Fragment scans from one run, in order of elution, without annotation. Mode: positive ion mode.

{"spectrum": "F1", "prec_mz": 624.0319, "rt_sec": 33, "x": [289.9425, 331.9518, 351.9590, 393.9692, 413.9739, 415.9699, 455.9854, 475.9923, 477.9875, 540.0046, 541.0065, 558.0145, 622.0285, 624.0325], "int": [147, 214, 130, 319, 219, 181, 283, 290, 478, 1191, 145, 440, 9999, 262]}

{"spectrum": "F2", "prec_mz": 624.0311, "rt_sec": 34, "x": [331.9526, 351.9595, 393.9694, 413.9756, 415.9707, 455.9854, 475.9922, 477.9882, 540.0042, 541.0070, 558.0139, 622.0286, 624.0311], "int": [154, 109, 333, 178, 162, 249, 260, 463, 1040, 163, 379, 9999, 244]}

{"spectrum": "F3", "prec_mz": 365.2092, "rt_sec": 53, "x": [126.0946, 129.1013, 130.0837, 141.0636, 141.0997, 147.1121, 152.1218, 157.0961, 158.0939, 167.0821, 169.0984, 185.0903, 185.1644, 186.1700, 196.0675, 210.1263, 226.1158, 238.1209, 244.1267, 245.1197, 256.1289, 262.1385, 263.1407, 284.1215, 285.1292, 302.1297, 333.1774, 334.1750], "int": [1376, 5624, 4851, 1852, 3598, 2522, 1376, 5942, 1551, 3737, 2522, 2663, 8642, 1551, 1305, 1605, 2998, 1940, 2098, 1781, 1958, 9999, 1781, 5786, 1340, 1887, 3562, 1323]}

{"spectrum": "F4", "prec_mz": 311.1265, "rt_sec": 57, "x": [61.9063, 96.0775, 115.1056, 129.0997, 131.9736, 133.0626, 136.0787, 141.0531, 142.9576, 150.0540, 151.1428, 152.0368, 152.0778, 159.0626, 170.0468, 171.0506, 172.0371, 179.0042, 186.0194, 188.0566, 195.8673, 198.0420, 198.0934, 206.1016, 216.0537, 234.0634, 281.0928, 299.1007], "int": [1116, 930, 1016, 987, 987, 944, 1931, 1087, 1001, 1373, 944, 5336, 973, 2160, 6894, 1631, 915, 1130, 930, 2717, 944, 7865, 1503, 973, 9999, 1459, 1659, 2103]}

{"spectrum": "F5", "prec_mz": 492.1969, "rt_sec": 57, "x": [136.0746, 152.0371, 170.0472, 172.0423, 173.0470, 188.0574, 190.0538, 208.0647, 209.0650, 265.1192, 266.0299, 266.1244, 283.1315, 283.9970, 284.0411, 284.1312, 285.1277, 286.1305, 299.0967, 301.1432, 302.0498, 303.1368, 303.1812, 304.1409, 379.1139, 380.1184, 397.1226, 398.1263], "int": [1080, 2171, 1643, 9999, 868, 1103, 9291, 3750, 857, 4314, 3796, 622, 4472, 745, 6435, 1678, 7997, 1262, 622, 1444, 3174, 6943, 680, 1209, 4794, 1643, 2195, 886]}

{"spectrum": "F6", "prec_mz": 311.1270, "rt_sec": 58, "x": [96.0821, 114.0919, 137.9004, 150.0554, 152.0361, 158.8686, 159.0606, 160.9701, 170.0489, 185.0372, 188.0603, 196.0136, 197.0950, 198.0425, 199.0450, 203.0461, 204.0285, 206.0675, 206.0967, 216.0526, 217.0556, 234.0639, 235.0701, 281.0970, 283.0976, 294.1082, 299.1014, 300.1084], "int": [915, 2098, 628, 2573, 3830, 646, 2925, 628, 5947, 1300, 1955, 646, 699, 9999, 923, 1291, 673, 906, 637, 7568, 834, 1399, 825, 1031, 771, 663, 2071, 933]}

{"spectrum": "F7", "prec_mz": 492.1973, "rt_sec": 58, "x": [136.0713, 152.0374, 170.0465, 172.0435, 173.0482, 188.0586, 190.0546, 191.0599, 208.0655, 209.0676, 265.1224, 266.0296, 267.0289, 283.1317, 284.0414, 284.1353, 285.1279, 286.1329, 287.1279, 301.1398, 302.0516, 302.1438, 303.0558, 303.1380, 304.1392, 379.1121, 380.1139, 397.1249], "int": [711, 1671, 1712, 9999, 1034, 753, 7758, 482, 5644, 590, 5502, 4184, 940, 5683, 6049, 1095, 8271, 2317, 473, 2480, 4299, 688, 529, 5624, 884, 7206, 767, 2054]}

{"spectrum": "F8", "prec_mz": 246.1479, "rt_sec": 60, "x": [96.0791, 114.0917, 119.0545, 132.0968, 133.0638, 135.8609, 136.0721, 141.0235, 142.0691, 143.0766, 150.0211, 150.1645, 151.0743, 152.0376, 153.0412, 160.0807, 161.0812, 162.0716, 170.0486, 171.0503, 181.9391, 188.0589, 189.0656, 190.1084, 199.1098, 204.0409, 206.0703, 207.1161], "int": [1249, 1485, 351, 506, 1450, 356, 7577, 413, 4379, 351, 536, 351, 9999, 3859, 619, 2868, 382, 732, 5541, 624, 351, 2883, 826, 655, 1192, 346, 759, 387]}

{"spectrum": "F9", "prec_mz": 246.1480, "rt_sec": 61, "x": [96.0812, 110.0713, 111.9983, 114.0901, 125.0071, 131.9780, 132.0579, 133.0621, 136.0725, 142.0693, 150.0225, 151.0738, 151.0989, 152.0370, 152.0778, 153.0379, 153.0719, 160.0809, 161.0814, 170.0477, 170.0806, 171.0484, 186.0238, 188.0590, 189.0616, 190.1072, 199.1125, 206.0674], "int": [590, 374, 385, 2063, 391, 448, 493, 2092, 9999, 4704, 408, 9442, 459, 5693, 476, 1145, 448, 1775, 442, 5502, 442, 1083, 408, 2812, 720, 731, 947, 703]}

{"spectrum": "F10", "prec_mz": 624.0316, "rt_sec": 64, "x": [269.9355, 289.9423, 331.9524, 351.9581, 393.9684, 413.9752, 415.9714, 455.9851, 475.9915, 477.9881, 540.0048, 541.0073, 558.0144, 622.0284, 624.0322], "int": [129, 137, 243, 200, 345, 231, 203, 303, 281, 584, 1282, 175, 408, 9999, 270]}

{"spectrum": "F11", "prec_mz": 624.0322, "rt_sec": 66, "x": [289.9418, 331.9528, 351.9580, 393.9682, 413.9760, 415.9728, 455.9865, 475.9930, 477.9885, 540.0046, 541.0065, 558.0139, 622.0287, 624.0303], "int": [114, 187, 122, 320, 188, 270, 287, 298, 464, 1070, 179, 456, 9999, 263]}

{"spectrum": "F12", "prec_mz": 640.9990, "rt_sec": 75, "x": [53.9907, 137.0779, 152.0533, 277.2602, 299.0748, 310.9995, 314.2188, 346.7570, 352.9474, 367.0142, 389.0413, 400.1881, 412.9655, 418.9737, 447.8506, 448.9197, 455.9845, 477.0296, 477.9852, 502.6584, 519.9944, 540.0051, 545.2283, 548.0772, 565.5110, 601.9338, 602.0191, 603.0148], "int": [1280, 1206, 1094, 1224, 1131, 1113, 1354, 1076, 1169, 1058, 1094, 1020, 1113, 1280, 1094, 1131, 1335, 1039, 1799, 1243, 1837, 2707, 1058, 1113, 1131, 1076, 9999, 1113]}

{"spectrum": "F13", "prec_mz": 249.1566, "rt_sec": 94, "x": [55.0269, 92.8895, 96.9603, 105.0679, 113.9632, 115.0822, 115.9577, 116.0677, 117.9660, 130.0916, 132.0785, 136.0733, 137.0730, 140.0775, 142.9624, 159.9576, 161.9603, 162.9686, 175.1183, 177.0946, 178.9670, 190.8891, 192.9406, 195.1142, 196.9315, 205.9162, 206.0075, 234.1642], "int": [828, 1074, 889, 813, 1043, 920, 1810, 1211, 951, 843, 782, 9999, 813, 1273, 798, 782, 843, 843, 1549, 889, 751, 951, 813, 813, 1012, 905, 798, 966]}

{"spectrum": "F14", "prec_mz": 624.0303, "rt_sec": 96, "x": [331.9520, 351.9589, 393.9695, 413.9752, 415.9696, 455.9852, 457.9811, 475.9922, 477.9876, 540.0041, 541.0057, 558.0139, 622.0289, 624.0306], "int": [208, 119, 318, 180, 192, 265, 104, 327, 539, 1136, 154, 423, 9999, 226]}

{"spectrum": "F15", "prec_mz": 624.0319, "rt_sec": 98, "x": [289.9413, 331.9528, 351.9588, 393.9691, 413.9758, 415.9697, 455.9850, 475.9918, 477.9877, 540.0045, 541.0058, 558.0143, 622.0284, 624.0312], "int": [123, 177, 119, 332, 198, 182, 262, 336, 502, 1196, 165, 380, 9999, 225]}

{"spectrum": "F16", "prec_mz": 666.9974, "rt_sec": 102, "x": [131.0820, 183.1503, 192.0802, 210.0558, 229.9221, 245.9373, 248.9767, 310.9925, 312.8708, 333.9554, 348.1873, 360.2557, 389.1275, 401.3143, 437.8199, 443.0219, 446.0268, 477.0035, 490.9002, 516.0719, 540.0037, 541.0128, 567.6212, 582.0040, 602.0184, 622.0262, 623.0333, 646.8684], "int": [1186, 1334, 1483, 1229, 1356, 1250, 1186, 1356, 1123, 1102, 1208, 1165, 1208, 1229, 1186, 1398, 1377, 1398, 1483, 1377, 1610, 1398, 1186, 1123, 3855, 9999, 1398, 1398]}

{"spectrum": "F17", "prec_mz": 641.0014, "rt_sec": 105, "x": [173.9658, 184.0066, 289.9395, 302.9337, 306.9951, 311.9606, 313.1893, 313.9404, 324.2158, 367.0635, 386.7821, 393.9679, 418.0138, 424.8571, 427.0437, 440.0561, 452.8364, 462.7758, 485.8526, 521.9905, 529.9638, 533.7182, 537.0620, 542.0211, 602.0208, 603.0200, 622.0104, 637.9681], "int": [1394, 1682, 1322, 1250, 1443, 1443, 1250, 1418, 1297, 1394, 1418, 2452, 1346, 1490, 1322, 1274, 1610, 1297, 1394, 1346, 1322, 1490, 1274, 1250, 9999, 2932, 1322, 2019]}

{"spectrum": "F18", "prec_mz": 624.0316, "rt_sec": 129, "x": [269.9363, 289.9430, 331.9527, 351.9572, 393.9703, 413.9756, 415.9708, 455.9848, 475.9911, 477.9871, 540.0037, 541.0069, 558.0134, 622.0285, 624.0305], "int": [107, 133, 194, 107, 361, 202, 203, 248, 313, 436, 1191, 156, 438, 9999, 247]}

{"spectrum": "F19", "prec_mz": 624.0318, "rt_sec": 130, "x": [269.9348, 289.9422, 331.9531, 351.9585, 393.9697, 413.9755, 415.9702, 455.9861, 457.9804, 475.9926, 477.9874, 540.0045, 541.0081, 558.0148, 622.0287, 624.0303], "int": [105, 143, 213, 130, 380, 216, 245, 296, 107, 327, 568, 1343, 167, 536, 9999, 306]}

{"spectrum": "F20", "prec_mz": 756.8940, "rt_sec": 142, "x": [129.1003, 136.0734, 147.1142, 183.1505, 184.1079, 187.1073, 195.0744, 212.0991, 235.1403, 259.0890, 263.1404, 266.1497, 276.1556, 292.1626, 307.1725, 308.1600, 309.1623, 310.1749, 313.1849, 325.1830, 342.1265, 350.1704, 413.1637, 450.2408, 594.8044, 644.0032, 651.3427, 756.8934], "int": [4609, 7123, 4152, 2876, 2876, 5029, 3352, 7143, 4228, 2057, 2267, 2629, 2800, 2267, 4475, 4704, 2495, 4284, 2152, 6493, 4133, 9999, 1999, 2534, 2780, 5449, 2990, 7026]}

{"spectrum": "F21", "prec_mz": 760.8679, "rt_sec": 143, "x": [102.0522, 136.0725, 141.0989, 167.0761, 169.0942, 195.0710, 213.0824, 240.1288, 241.0767, 259.0845, 298.1356, 311.1647, 316.1066, 337.1792, 342.1219, 343.1282, 360.1335, 408.2151, 413.1586, 414.1635, 431.1705, 444.2358, 445.2457, 541.2883, 545.7849, 612.3206, 613.3210, 683.3569], "int": [886, 879, 1477, 788, 3427, 957, 1981, 4663, 2170, 1784, 855, 1217, 1186, 1081, 9999, 1402, 2191, 1119, 5410, 1122, 1501, 3100, 808, 1122, 1244, 2325, 964, 960]}

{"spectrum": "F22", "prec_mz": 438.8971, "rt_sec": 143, "x": [102.0515, 110.0694, 115.0835, 120.0782, 129.0986, 130.0865, 140.0626, 141.0613, 147.1089, 148.1108, 155.0756, 157.0946, 157.1292, 171.1145, 173.0859, 175.1150, 186.1264, 212.1085, 226.1160, 230.1052, 238.1497, 241.0820, 254.1066, 255.1485, 256.1264, 340.2173, 369.1454, 374.2252], "int": [3318, 3427, 2147, 2147, 9999, 2278, 2300, 2104, 4013, 2971, 2927, 2885, 7612, 2038, 2169, 2646, 2907, 2125, 3862, 2082, 1996, 2320, 2256, 2429, 2234, 1952, 3081, 1974]}

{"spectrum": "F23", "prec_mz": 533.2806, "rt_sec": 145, "x": [110.0674, 120.0784, 129.0978, 143.1115, 157.0953, 169.0916, 173.0500, 173.1231, 174.1270, 175.1196, 187.1027, 197.0761, 199.1005, 201.1198, 203.1319, 213.1178, 216.1312, 226.1127, 244.1237, 264.1272, 287.1388, 290.1669, 299.1661, 309.1438, 313.1454, 331.1538, 416.2436, 426.2255], "int": [1170, 1160, 1532, 1117, 1595, 2276, 1181, 9999, 1575, 1288, 1351, 1170, 1553, 4882, 1117, 1288, 2245, 2159, 4733, 1798, 1255, 1564, 1117, 1990, 5288, 2915, 1692, 2414]}

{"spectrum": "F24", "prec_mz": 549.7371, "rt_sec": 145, "x": [115.0839, 129.0615, 129.0991, 130.0837, 136.0719, 147.1109, 157.1284, 175.1159, 181.1037, 182.0406, 185.1251, 192.0721, 209.0977, 212.0992, 237.1272, 238.1138, 256.1569, 258.1409, 260.1417, 265.1251, 279.0880, 288.1202, 297.1248, 343.1281, 393.1330, 416.6681, 538.2161, 539.2088], "int": [3037, 2854, 5800, 2275, 4885, 3266, 9999, 2290, 3069, 2015, 5786, 2749, 6855, 2595, 2046, 3816, 5146, 2351, 1924, 1924, 2091, 2030, 1938, 1924, 2367, 2549, 3894, 2656]}

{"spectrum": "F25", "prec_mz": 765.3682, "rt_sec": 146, "x": [110.0701, 138.0656, 157.0960, 175.1174, 181.1068, 209.1023, 210.1072, 238.1283, 258.1044, 266.1227, 280.1407, 287.1340, 320.1774, 329.1441, 337.1983, 338.1967, 365.1914, 366.1914, 408.2296, 436.2301, 437.2283, 488.2781, 622.2891, 651.8051, 652.3040, 745.3804, 746.3711, 765.3666], "int": [7406, 1354, 1852, 5390, 2866, 3755, 1670, 1877, 1703, 1620, 1620, 1179, 2242, 1163, 8461, 1511, 6288, 1769, 4021, 3911, 2342, 3313, 1969, 4377, 3015, 2358, 1163, 9999]}

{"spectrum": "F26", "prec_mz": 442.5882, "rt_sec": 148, "x": [129.1011, 140.0799, 141.0649, 141.1021, 143.0438, 143.1171, 155.1155, 157.1328, 158.0913, 168.0751, 169.0958, 170.0565, 175.1175, 185.0536, 186.0867, 195.0391, 200.1384, 212.1399, 213.0488, 230.0771, 230.1499, 238.1181, 254.1490, 271.1740, 280.1287, 298.1379, 299.1450, 439.2657], "int": [9999, 2027, 1620, 3008, 2070, 2866, 3396, 2269, 2473, 3462, 7944, 1534, 4951, 7636, 2279, 2093, 1904, 1843, 1947, 2463, 2292, 1885, 1814, 3098, 2231, 4030, 1695, 1937]}

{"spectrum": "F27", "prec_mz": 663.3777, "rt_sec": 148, "x": [129.1032, 169.0979, 175.1196, 185.0906, 195.0382, 199.1049, 200.1412, 202.0823, 212.0587, 213.0491, 230.0755, 230.1129, 231.0817, 251.1099, 254.1836, 271.1712, 299.1642, 343.1674, 344.1656, 400.2159, 417.2421, 439.2655, 456.2881, 492.8228, 528.2366, 602.0265, 606.8497, 663.3766], "int": [1435, 1175, 1980, 1460, 1472, 1522, 1832, 2376, 1745, 1448, 9999, 1274, 1534, 1572, 1609, 1522, 1955, 1659, 1300, 1225, 1274, 3415, 3330, 1238, 1262, 1782, 2104, 4047]}

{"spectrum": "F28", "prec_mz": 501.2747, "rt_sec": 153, "x": [118.0828, 129.0993, 141.0629, 155.1143, 158.0874, 159.0733, 171.1078, 173.1257, 183.1457, 186.0848, 187.0676, 189.1184, 210.1553, 216.0925, 240.1300, 242.1080, 258.1051, 271.2090, 286.1339, 299.2014, 329.1711, 341.1811, 357.1660, 368.2209, 371.1805, 414.2262, 457.2663, 485.2629], "int": [4357, 9999, 2035, 4343, 4475, 3127, 1976, 2018, 4350, 2695, 4045, 4772, 3308, 4648, 2820, 4235, 5707, 3044, 4367, 2605, 2035, 3291, 2175, 3647, 2184, 2993, 4440, 7880]}

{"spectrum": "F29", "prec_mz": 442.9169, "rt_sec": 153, "x": [120.0776, 126.0500, 129.0994, 130.0835, 141.0962, 143.1161, 147.1118, 167.0773, 167.1154, 169.0919, 169.1289, 187.1057, 189.0827, 197.1267, 199.1751, 215.1336, 217.0760, 227.1696, 243.1308, 248.1527, 269.1900, 298.1349, 326.1705, 330.1578, 344.1857, 345.1894, 432.2381, 441.2381], "int": [2727, 1861, 7162, 3000, 3877, 3418, 3032, 1780, 1810, 2390, 2065, 2136, 4150, 1882, 2401, 3051, 7070, 3469, 3083, 3479, 1719, 2370, 3498, 5136, 9999, 1770, 1688, 3093]}

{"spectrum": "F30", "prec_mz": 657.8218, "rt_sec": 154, "x": [120.0748, 129.0989, 136.0726, 141.0972, 147.1105, 167.0795, 169.0914, 173.0868, 185.0888, 186.1197, 201.1176, 212.0963, 214.1127, 215.0941, 226.1069, 244.0876, 260.1120, 262.1512, 270.1382, 288.1490, 298.1259, 313.1530, 325.1795, 339.1518, 344.1414, 438.1483, 645.3437, 646.3433], "int": [3044, 3872, 2658, 2235, 2351, 4450, 5800, 2119, 2756, 2081, 3911, 9423, 9999, 2619, 2158, 2331, 3737, 2119, 3623, 3044, 2254, 2351, 2254, 3257, 2447, 2639, 5356, 2389]}

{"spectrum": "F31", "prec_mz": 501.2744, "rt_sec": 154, "x": [116.0654, 120.0781, 129.0991, 136.0705, 141.0967, 147.1139, 155.1141, 158.0867, 159.0730, 171.1133, 177.0963, 183.1454, 186.1169, 189.1208, 200.1716, 216.0926, 229.1495, 242.1091, 243.1239, 258.1035, 268.1207, 272.2097, 274.1154, 286.1324, 293.1659, 325.1744, 357.1688, 472.2406], "int": [2124, 2575, 9999, 2632, 2387, 3271, 2106, 3027, 3403, 3759, 2086, 3571, 2106, 3908, 2180, 2612, 3664, 3120, 2162, 4023, 2368, 2162, 2106, 3420, 2180, 2744, 2106, 2387]}

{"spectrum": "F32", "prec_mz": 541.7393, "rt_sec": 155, "x": [110.0688, 129.0995, 132.0989, 136.0816, 166.0575, 181.1049, 186.0855, 192.0723, 203.1339, 209.0985, 209.1324, 210.1010, 212.0981, 213.1042, 238.1145, 239.1182, 283.1333, 308.1636, 330.1190, 351.1945, 352.1522, 397.2002, 423.1917, 467.1778, 495.1740, 520.2065, 538.2129, 539.2145], "int": [2221, 1050, 1337, 1367, 1752, 2990, 1177, 2942, 1859, 9999, 1180, 962, 3232, 682, 1918, 942, 803, 2436, 854, 828, 783, 1089, 1330, 1031, 757, 737, 4580, 2243]}

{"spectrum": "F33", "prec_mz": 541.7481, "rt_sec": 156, "x": [104.0494, 110.0701, 129.1032, 136.0729, 136.0891, 166.0605, 169.0938, 169.1353, 175.1170, 181.1079, 184.1064, 192.0718, 199.1095, 201.1240, 209.1025, 209.1381, 210.1107, 211.1409, 212.1004, 237.1296, 238.1193, 283.1429, 308.1726, 313.1580, 352.2066, 538.2288, 539.2262, 539.2645], "int": [1777, 3847, 2397, 2597, 1754, 1802, 1626, 2187, 2362, 2093, 1473, 2925, 1509, 1462, 9999, 2397, 1626, 2339, 3017, 2374, 1754, 1731, 1777, 2221, 1555, 3264, 2140, 2527]}

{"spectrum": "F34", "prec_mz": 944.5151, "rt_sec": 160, "x": [125.0703, 169.1346, 175.1143, 212.1129, 230.0796, 242.1528, 244.1271, 248.1375, 275.9781, 314.1841, 370.2009, 389.2238, 405.1102, 411.2283, 472.2613, 484.7446, 510.7028, 585.3263, 592.0784, 610.8120, 643.8575, 650.8318, 666.8267, 694.2462, 764.3269, 890.8149, 927.4855, 944.5186], "int": [470, 498, 638, 576, 484, 590, 652, 723, 526, 498, 779, 477, 498, 477, 498, 512, 463, 498, 505, 477, 470, 477, 491, 533, 533, 477, 505, 9999]}

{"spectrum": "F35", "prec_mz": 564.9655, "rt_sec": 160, "x": [102.0529, 110.0693, 120.0774, 129.0985, 130.0891, 136.0740, 147.1090, 159.0690, 170.1186, 171.0758, 173.0911, 183.1163, 197.1268, 197.1640, 201.0817, 223.1539, 226.1581, 243.1325, 244.1269, 251.1199, 251.1457, 279.0988, 300.1170, 314.1911, 315.1243, 415.2193, 444.2317, 515.2650], "int": [4140, 8505, 3325, 9999, 3462, 3415, 3552, 3415, 2851, 2964, 3506, 2624, 2851, 2805, 2512, 3484, 2737, 2512, 3100, 3371, 3982, 2512, 2873, 2602, 3596, 2578, 2671, 2556]}

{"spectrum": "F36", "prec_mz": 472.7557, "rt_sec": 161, "x": [101.0669, 120.0761, 129.0617, 143.1133, 158.0859, 169.1276, 170.1310, 171.1079, 172.1036, 175.1137, 186.0854, 197.1222, 203.1108, 215.1073, 217.1261, 230.1224, 231.1053, 232.1320, 242.1417, 245.1206, 248.1309, 254.1410, 276.1234, 314.1709, 331.1966, 411.2220, 428.2472, 429.2478], "int": [1684, 3039, 1152, 2033, 2003, 6899, 1042, 1076, 1173, 3686, 1128, 2512, 892, 1511, 1000, 1286, 2717, 2966, 3398, 1305, 2189, 898, 1210, 1420, 1124, 1908, 9999, 1793]}

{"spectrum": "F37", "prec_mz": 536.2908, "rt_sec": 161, "x": [103.0498, 118.0834, 120.0762, 121.0794, 129.0980, 131.0763, 147.1099, 157.1274, 159.0713, 159.1076, 185.1222, 187.1025, 205.1108, 207.1120, 233.1575, 234.1615, 240.1303, 254.1438, 258.1354, 261.1517, 262.1529, 272.1528, 276.1451, 332.1861, 333.1879, 401.2093, 419.2172, 536.2922], "int": [281, 391, 5214, 395, 385, 815, 315, 475, 2170, 666, 451, 842, 3679, 327, 9999, 1568, 281, 274, 799, 5927, 1748, 301, 734, 1096, 392, 413, 364, 377]}

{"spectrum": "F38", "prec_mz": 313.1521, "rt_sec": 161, "x": [105.0667, 105.8673, 114.0960, 120.0762, 123.0378, 133.0606, 138.0610, 143.1130, 149.0874, 179.9874, 181.0770, 182.0775, 183.0577, 185.0655, 189.1494, 193.0665, 204.0389, 205.0345, 211.0422, 225.9918, 227.0014, 227.0464, 237.9942, 255.1069, 275.1779, 278.1137, 283.1035, 313.1504], "int": [2380, 1108, 1393, 8114, 3503, 7426, 1692, 1153, 1527, 1183, 8276, 2485, 9999, 1123, 2051, 1288, 1167, 1407, 1153, 1527, 1138, 1616, 3159, 1437, 1288, 1437, 1213, 4970]}

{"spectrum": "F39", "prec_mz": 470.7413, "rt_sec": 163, "x": [110.0666, 120.0751, 121.0776, 129.0969, 130.0804, 136.0692, 147.1056, 156.0048, 157.0850, 162.0792, 171.1066, 181.0872, 183.1050, 199.0985, 207.1035, 233.1551, 237.1170, 242.1395, 243.1217, 248.1501, 282.1337, 287.1584, 331.1885, 349.1937, 359.1785, 428.2346, 446.2420, 447.2513], "int": [1356, 9999, 1361, 906, 1244, 1062, 1587, 889, 550, 550, 689, 2302, 1010, 819, 1937, 2873, 550, 1019, 668, 2245, 1356, 620, 659, 576, 602, 1144, 2219, 555]}

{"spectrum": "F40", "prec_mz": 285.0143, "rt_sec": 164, "x": [92.0463, 93.0500, 108.0413, 109.0438, 130.0128, 132.0095, 156.0071, 157.0088, 158.0030, 184.0692, 219.0368], "int": [1660, 108, 9999, 659, 1382, 353, 8402, 593, 349, 232, 191]}

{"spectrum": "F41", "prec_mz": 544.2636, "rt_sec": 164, "x": [120.0770, 129.0977, 130.0611, 130.0821, 147.1082, 156.0066, 158.0916, 171.1070, 175.0801, 181.0903, 186.0840, 199.1006, 203.1115, 207.1065, 230.1436, 231.1071, 233.1574, 248.1534, 267.1079, 271.1358, 285.0121, 295.1042, 316.1928, 344.1867, 349.1968, 358.1675, 408.1812, 446.2473], "int": [7363, 2116, 2204, 2312, 3542, 2019, 1896, 3415, 1788, 3571, 2033, 1642, 9999, 1587, 1954, 2297, 2430, 6943, 8119, 2219, 2411, 3322, 2627, 2312, 2342, 2131, 2357, 8481]}

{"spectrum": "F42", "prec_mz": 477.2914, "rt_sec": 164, "x": [127.0828, 129.0980, 130.0818, 147.1082, 155.0770, 156.0795, 187.0651, 199.1746, 200.1329, 200.1774, 218.1426, 227.1686, 243.1257, 256.1211, 268.1575, 284.1157, 285.1189, 300.1462, 307.6698, 308.1718, 331.2238, 355.1533, 369.2012, 370.2076, 397.1972, 398.1986, 440.2390, 468.2311], "int": [747, 1102, 878, 1907, 5122, 810, 833, 9999, 516, 1363, 2235, 5053, 1133, 2025, 468, 9481, 1349, 1280, 1304, 549, 1606, 478, 1791, 565, 3562, 612, 1227, 1288]}

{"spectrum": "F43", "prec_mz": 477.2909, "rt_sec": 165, "x": [127.0824, 129.0974, 130.0808, 147.1074, 155.0761, 183.1417, 187.0653, 197.1219, 199.1741, 200.1326, 200.1774, 211.1362, 215.1334, 218.1424, 227.1682, 228.1700, 243.1273, 256.1209, 284.1146, 285.1189, 300.1477, 307.6682, 331.2231, 369.2012, 397.1964, 398.2009, 440.2349, 468.2292], "int": [1639, 1308, 734, 1540, 5981, 598, 767, 671, 9999, 623, 1490, 534, 600, 1905, 4497, 850, 632, 2556, 9579, 1246, 1764, 1112, 1037, 1356, 2878, 644, 1084, 1074]}

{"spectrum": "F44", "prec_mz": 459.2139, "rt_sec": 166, "x": [107.0479, 110.0674, 119.0442, 120.0758, 129.0979, 130.0807, 136.0705, 137.0748, 147.1078, 162.0979, 166.0563, 174.0832, 193.0918, 195.0797, 198.0800, 200.0955, 207.1160, 212.1095, 235.1111, 236.1116, 237.1152, 238.1177, 246.1720, 257.1329, 283.1350, 356.2143, 369.1627, 400.1476], "int": [1401, 8930, 1147, 7572, 2639, 1891, 9999, 1258, 1157, 1448, 1931, 1229, 1050, 2033, 1916, 1366, 2839, 2497, 5024, 1661, 7934, 1539, 1075, 1289, 1911, 1075, 1162, 1523]}

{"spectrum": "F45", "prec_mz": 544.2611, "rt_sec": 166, "x": [108.0380, 120.0792, 126.0525, 147.1086, 148.0414, 156.0045, 171.1083, 182.0777, 184.0658, 186.0863, 199.1068, 203.1076, 209.0689, 245.1198, 248.1499, 258.1293, 263.1155, 267.1102, 285.0136, 287.0077, 293.0573, 295.1006, 299.1318, 300.1433, 313.1546, 341.1515, 341.1797, 446.2440], "int": [2207, 1832, 2042, 2536, 2207, 9999, 2147, 1546, 2312, 1892, 1847, 2912, 1651, 2237, 1997, 1561, 2071, 2973, 3903, 2178, 1742, 1787, 1532, 2237, 2116, 1921, 1727, 2012]}

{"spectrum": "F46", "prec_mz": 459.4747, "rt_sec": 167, "x": [110.0695, 120.0787, 129.0986, 130.0849, 136.0732, 137.0765, 147.1097, 162.1006, 166.0583, 174.0894, 192.0986, 195.0853, 197.1026, 207.1210, 212.1153, 219.1082, 225.0960, 233.1192, 235.1156, 237.1199, 246.1763, 257.1353, 264.1052, 282.1143, 283.1394, 285.1311, 382.1835, 400.1582], "int": [9999, 3921, 1466, 1230, 9018, 733, 1150, 915, 1889, 1133, 848, 865, 806, 2077, 1036, 703, 942, 753, 2007, 4487, 1130, 1554, 842, 833, 1203, 1525, 1048, 1150]}

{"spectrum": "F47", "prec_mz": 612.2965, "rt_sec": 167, "x": [110.0691, 120.0790, 129.0988, 130.0845, 136.0731, 147.1098, 166.0583, 174.0838, 184.0728, 192.0991, 193.0920, 195.0840, 200.0961, 235.1153, 237.1202, 238.1223, 265.1149, 279.1164, 283.1372, 286.1364, 321.1254, 323.1387, 325.1566, 327.1744, 329.1539, 369.1767, 481.2115, 589.3210], "int": [2719, 2583, 1100, 1277, 2455, 1877, 1147, 971, 1324, 806, 795, 1242, 882, 3003, 9999, 2130, 1977, 865, 800, 1230, 1631, 830, 842, 889, 1036, 848, 948, 930]}

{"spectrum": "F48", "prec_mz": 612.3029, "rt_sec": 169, "x": [110.0714, 120.0795, 129.0990, 136.0747, 143.1156, 147.1128, 162.1022, 166.0593, 192.1024, 193.1015, 207.1232, 235.1170, 237.1221, 238.1250, 246.1834, 265.1168, 279.1178, 285.1341, 311.1461, 313.1623, 329.1531, 337.1638, 363.7033, 396.1769, 446.1932, 460.6805, 589.3328, 610.3018], "int": [2527, 3054, 1532, 2661, 1190, 2619, 1511, 1770, 2568, 1324, 1324, 5454, 9999, 3767, 1242, 3425, 1781, 1263, 1221, 1739, 1728, 1180, 1356, 1160, 1180, 1345, 1232, 1139]}

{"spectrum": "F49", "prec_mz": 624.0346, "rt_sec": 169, "x": [331.9532, 393.9705, 413.9773, 415.9723, 455.9872, 475.9939, 477.9893, 540.0058, 541.0069, 558.0173, 622.0309, 624.0327], "int": [159, 277, 206, 157, 221, 260, 498, 1205, 132, 366, 9999, 252]}

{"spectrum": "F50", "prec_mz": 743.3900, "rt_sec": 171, "x": [129.1007, 131.0845, 158.0896, 159.0759, 175.1143, 183.1123, 186.1222, 199.1100, 201.1237, 212.1040, 213.1177, 214.1165, 215.1041, 217.0791, 232.1399, 258.1429, 286.1744, 299.1709, 313.1884, 328.1999, 343.1750, 412.2144, 416.1898, 430.2345, 472.2645, 498.3016, 659.3469, 660.3440], "int": [5331, 3430, 3220, 9315, 4326, 5751, 4170, 3166, 4589, 6650, 5566, 3298, 3772, 4221, 3166, 7519, 3640, 3430, 4274, 3352, 3930, 4511, 3166, 3244, 3220, 4143, 9999, 3325]}

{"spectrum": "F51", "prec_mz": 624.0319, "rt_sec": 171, "x": [269.9352, 289.9423, 331.9525, 351.9585, 393.9697, 413.9757, 415.9706, 455.9858, 457.9821, 475.9927, 477.9879, 540.0043, 541.0068, 558.0157, 622.0281, 624.0320], "int": [117, 137, 191, 147, 300, 177, 182, 256, 113, 361, 513, 1300, 180, 416, 9999, 241]}

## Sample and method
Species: Homo sapiens
Acquired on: maXis
Material: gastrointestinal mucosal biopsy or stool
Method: organic extract, maXis
Data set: Human dataset
Repository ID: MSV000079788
